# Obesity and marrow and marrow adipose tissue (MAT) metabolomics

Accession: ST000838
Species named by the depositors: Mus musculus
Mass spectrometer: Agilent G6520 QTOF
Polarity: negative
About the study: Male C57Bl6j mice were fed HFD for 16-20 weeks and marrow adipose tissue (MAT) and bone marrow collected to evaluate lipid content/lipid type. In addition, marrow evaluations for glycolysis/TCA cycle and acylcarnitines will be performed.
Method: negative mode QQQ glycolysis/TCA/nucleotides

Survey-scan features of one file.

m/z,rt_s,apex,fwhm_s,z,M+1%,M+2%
421.225,10,7.7e2,6,-,-,-
248.046,11,7.1e2,7,-,-,-
388.133,11,4.7e2,7,-,-,-
157.124,11,4.1e2,7,-,-,-
365.888,14,4.5e2,12,-,-,-
257.932,14,4.4e2,15,-,-,-
253.216,16,6.5e2,5,-,-,-
365.893,16,4.5e2,8,-,-,-
330.979,17,4.7e2,10,-,-,-
172.840,17,3.9e2,8,-,-,-
171.140,18,7.1e2,18,-,-,-
293.892,21,5.1e2,5,-,-,-
530.299,22,4.3e2,7,-,-,-
330.983,23,3.9e2,6,-,-,-
341.033,24,6.5e2,21,-,-,-
269.251,24,6.0e2,16,-,-,-
130.089,24,4.3e2,11,-,-,-
980.021,24,4.1e2,10,-,-,-
265.150,25,9.0e2,6,-,-,-
955.979,25,7.2e2,9,-,-,-
792.537,25,5.5e2,6,-,-,-
480.976,25,5.0e2,10,-,-,-
580.964,26,5.8e2,8,-,-,-
297.156,26,5.2e2,15,-,-,-
503.271,28,4.8e2,41,-,-,-
472.245,29,4.1e2,9,-,-,-
289.911,30,7.1e2,57,-,-,-
330.923,30,5.5e2,21,-,-,-
489.285,31,3.9e2,10,-,-,-
329.097,31,3.8e2,12,-,-,-
365.891,33,4.4e2,20,-,-,-
470.255,34,5.2e2,16,-,-,-
461.264,35,4.0e2,8,-,-,-
489.279,36,5.6e2,46,-,-,-
402.999,36,5.5e2,9,-,-,-
174.955,36,4.9e2,18,-,-,-
622.328,39,3.8e2,6,-,-,-
480.969,39,3.7e2,7,-,-,-
293.890,40,5.9e2,7,-,-,-
352.859,40,4.1e2,11,-,-,-
259.926,40,3.9e2,6,-,-,-
241.219,42,4.6e2,11,-,-,-
253.019,42,4.4e2,8,-,-,-
253.221,43,5.5e2,8,-,-,-
270.903,44,5.8e2,19,-,-,-
341.030,44,4.0e2,7,-,-,-
290.907,45,5.1e2,22,-,-,-
174.955,46,5.4e2,23,-,-,-
130.088,47,3.8e2,5,-,-,-
270.900,48,5.7e2,25,-,-,-
331.098,48,4.3e2,9,-,-,-
402.994,48,4.1e2,6,-,-,-
198.955,49,5.3e2,102,-,-,-
274.054,50,6.9e2,45,-,-,-
241.216,50,4.1e2,10,-,-,-
311.172,51,5.7e2,20,-,-,-
345.090,52,6.1e2,11,-,-,-
470.253,53,5.3e2,10,-,-,-
119.034,54,5.7e2,36,-,-,-
348.874,54,4.1e2,16,-,-,-
168.992,55,5.8e2,8,-,-,-
248.046,55,6.9e2,14,-,-,-
290.911,55,4.1e2,8,-,-,-
372.136,55,4.0e2,9,-,-,-
352.862,55,3.9e2,8,-,-,-
486.249,56,4.6e2,10,-,-,-
285.104,56,4.0e2,9,-,-,-
168.989,58,7.8e2,39,-,-,-
430.976,58,6.5e2,16,-,-,-
314.904,58,5.1e2,8,-,-,-
250.980,58,4.3e2,23,-,-,-
265.149,59,4.6e2,41,-,-,-
280.985,59,4.3e2,21,-,-,-
402.996,60,4.3e2,5,-,-,-
396.866,61,6.7e2,71,-,-,-
227.202,62,8.2e2,40,-,-,-
261.057,62,7.5e2,46,-,-,-
503.269,62,4.8e2,6,-,-,-
365.889,63,4.5e2,23,-,-,-
257.933,64,6.6e2,35,-,-,-
316.065,64,4.9e2,25,-,-,-
248.043,64,4.8e2,7,-,-,-
285.100,67,4.6e2,14,-,-,-
348.868,67,4.2e2,8,-,-,-
136.892,68,5.9e2,33,-,-,-
461.271,68,5.6e2,17,-,-,-
172.840,68,4.7e2,12,-,-,-
330.974,69,4.9e2,8,-,-,-
259.925,69,4.3e2,20,-,-,-
326.021,69,3.8e2,18,-,-,-
171.138,70,5.7e2,72,-,-,-
348.875,70,4.3e2,9,-,-,-
290.909,71,5.5e2,10,-,-,-
173.958,71,4.9e2,37,-,-,-
421.225,71,4.3e2,13,-,-,-
621.319,73,8.0e2,16,-,-,-
311.168,73,6.7e2,22,-,-,-
289.909,73,5.9e2,12,-,-,-
282.252,74,5.9e2,12,-,-,-
119.028,74,4.9e2,24,-,-,-
253.217,75,7.6e2,10,-,-,-
111.001,75,4.3e2,24,-,-,-
293.892,77,5.0e2,33,-,-,-
325.186,77,4.4e2,11,-,-,-
356.992,77,4.0e2,8,-,-,-
470.258,78,4.5e2,34,-,-,-
330.929,81,8.4e2,9,-,-,-
174.956,81,4.9e2,16,-,-,-
263.052,81,4.6e2,9,-,-,-
259.922,81,4.6e2,6,-,-,-
380.975,81,4.3e2,11,-,-,-
272.887,82,7.0e2,10,-,-,-
119.032,84,4.8e2,10,-,-,-
208.072,85,5.3e2,22,-,-,-
421.231,86,5.1e2,10,-,-,-
130.993,87,4.3e2,20,-,-,-
285.101,87,3.8e2,11,-,-,-
172.840,88,3.8e2,9,-,-,-
108.902,88,3.8e2,12,-,-,-
230.988,89,4.6e2,10,-,-,-
92.927,89,3.9e2,7,-,-,-
657.296,90,6.5e2,6,-,-,-
731.337,90,6.5e2,9,-,-,-
539.238,91,7.6e2,5,-,-,-
330.919,91,7.1e2,24,-,-,-
583.256,91,6.4e2,8,-,-,-
641.300,91,5.0e2,8,-,-,-
659.304,92,5.7e2,8,-,-,-
497.230,92,5.3e2,10,-,-,-
673.325,93,6.7e2,6,-,-,-
483.207,93,6.1e2,7,-,-,-
555.258,93,6.1e2,8,-,-,-
615.269,93,5.9e2,7,-,-,-
625.288,93,3.8e2,7,-,-,-
530.303,95,8.4e2,8,-,-,-
253.021,95,5.4e2,10,-,-,-
177.041,95,4.6e2,13,-,-,-
316.063,96,7.0e2,11,-,-,-
473.257,96,6.5e2,8,-,-,-
403.000,96,6.1e2,12,-,-,-
701.326,96,4.0e2,11,-,-,-
755.380,96,3.8e2,8,-,-,-
341.035,97,7.4e2,11,-,-,-
253.017,97,6.4e2,8,-,-,-
340.037,97,6.1e2,9,-,-,-
367.068,97,5.4e2,6,-,-,-
215.032,97,4.7e2,6,-,-,-
92.928,97,4.6e2,10,-,-,-
666.338,97,3.9e2,8,-,-,-
329.093,98,8.3e2,10,-,-,-
288.065,98,8.0e2,8,-,-,-
505.280,98,7.5e2,5,-,-,-
490.276,98,7.3e2,7,-,-,-
500.253,98,6.7e2,10,-,-,-
119.034,98,6.5e2,24,-,-,-
176.048,98,6.2e2,8,-,-,-
544.290,98,5.5e2,7,-,-,-
516.269,98,5.4e2,8,-,-,-
484.239,98,5.3e2,7,-,-,-
372.140,98,5.2e2,18,-,-,-
241.217,98,4.0e2,22,-,-,-
431.177,99,7.2e2,9,-,-,-
460.231,99,6.8e2,10,-,-,-
541.265,99,6.2e2,6,-,-,-
464.264,99,5.6e2,10,-,-,-
528.272,99,5.4e2,7,-,-,-
304.065,99,4.8e2,10,-,-,-
173.957,100,7.7e2,11,-,-,-
446.238,100,7.1e2,11,-,-,-
396.865,100,6.5e2,11,-,-,-
317.099,100,6.2e2,10,-,-,-
275.107,100,5.7e2,13,-,-,-
360.144,100,5.3e2,11,-,-,-
346.880,100,5.0e2,11,-,-,-
211.932,100,4.8e2,11,-,-,-
728.361,100,4.1e2,8,-,-,-
677.342,100,4.0e2,8,-,-,-
335.902,100,4.0e2,10,-,-,-
174.956,101,7.8e2,11,-,-,-
667.307,101,5.8e2,7,-,-,-
417.187,101,4.5e2,7,-,-,-
689.338,101,4.4e2,10,-,-,-
132.870,102,7.7e2,9,-,-,-
532.310,102,6.6e2,11,-,-,-
290.910,102,5.3e2,8,-,-,-
547.269,102,5.1e2,5,-,-,-
293.890,102,4.1e2,10,-,-,-
623.307,103,7.1e2,9,-,-,-
270.898,103,6.4e2,24,-,-,-
475.265,103,5.9e2,6,-,-,-
728.343,103,4.8e2,9,-,-,-
664.330,103,4.8e2,6,-,-,-
638.321,103,4.4e2,6,-,-,-
745.346,103,4.3e2,4,-,-,-
418.229,104,7.5e2,9,-,-,-
209.934,104,7.3e2,53,-,-,-
141.016,104,6.9e2,11,-,-,-
194.907,104,4.1e2,6,-,-,-
516.276,105,6.9e2,12,-,-,-
358.165,105,5.4e2,6,-,-,-
